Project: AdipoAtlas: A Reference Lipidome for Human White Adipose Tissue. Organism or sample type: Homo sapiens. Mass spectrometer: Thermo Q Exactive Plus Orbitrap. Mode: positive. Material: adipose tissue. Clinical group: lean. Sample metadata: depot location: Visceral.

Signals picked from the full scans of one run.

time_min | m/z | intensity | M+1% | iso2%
15.57 | 223.096 | 9.2e5 | - | -
15.58 | 177.055 | 1.9e6 | - | -
15.58 | 494.428 | 5.6e5 | 21 | -
15.59 | 146.980 | 4.1e6 | - | -
15.60 | 103.956 | 1.4e6 | - | -
15.60 | 164.013 | 1.1e6 | 7 | -
15.61 | 493.425 | 1.7e6 | - | -
15.61 | 549.391 | 1.5e6 | 36 | -
15.62 | 217.089 | 1.2e6 | - | -
15.62 | 159.030 | 1.0e6 | - | -
15.64 | 528.462 | 2.4e6 | 35 | -
15.64 | 494.493 | 9.5e5 | - | -
15.64 | 692.522 | 6.2e5 | - | -
15.65 | 403.357 | 1.8e6 | 28 | 6
15.65 | 870.522 | 5.8e5 | - | -
15.66 | 146.980 | 4.2e6 | - | -
15.66 | 802.535 | 1.9e6 | 46 | -
15.67 | 177.055 | 1.9e6 | - | -
15.69 | 449.396 | 8.9e5 | 33 | -
15.71 | 214.095 | 1.2e6 | - | -
15.72 | 804.551 | 1.4e6 | 53 | -
15.72 | 660.516 | 8.3e5 | 42 | -
15.72 | 1215.747 | 6.7e5 | 88 | -
15.73 | 177.055 | 1.8e6 | - | -
15.74 | 214.084 | 1.5e6 | - | -
15.76 | 431.384 | 5.8e6 | 12 | -
15.76 | 1194.817 | 2.8e6 | 81 | 33
15.76 | 165.091 | 1.9e6 | - | -
15.76 | 784.575 | 1.7e6 | - | -
15.76 | 1199.773 | 9.1e5 | 88 | 48
15.76 | 872.538 | 5.5e5 | - | -
15.77 | 214.085 | 1.4e6 | - | -
15.79 | 141.000 | 4.8e6 | - | -
15.80 | 102.092 | 3.3e6 | - | -
15.80 | 118.065 | 2.1e6 | - | -
15.80 | 149.023 | 1.9e6 | - | -
15.82 | 468.336 | 1.3e6 | - | -
15.83 | 719.569 | 2.0e6 | 45 | 7
15.83 | 718.537 | 2.0e6 | 51 | 11
15.83 | 125.986 | 9.3e5 | - | -
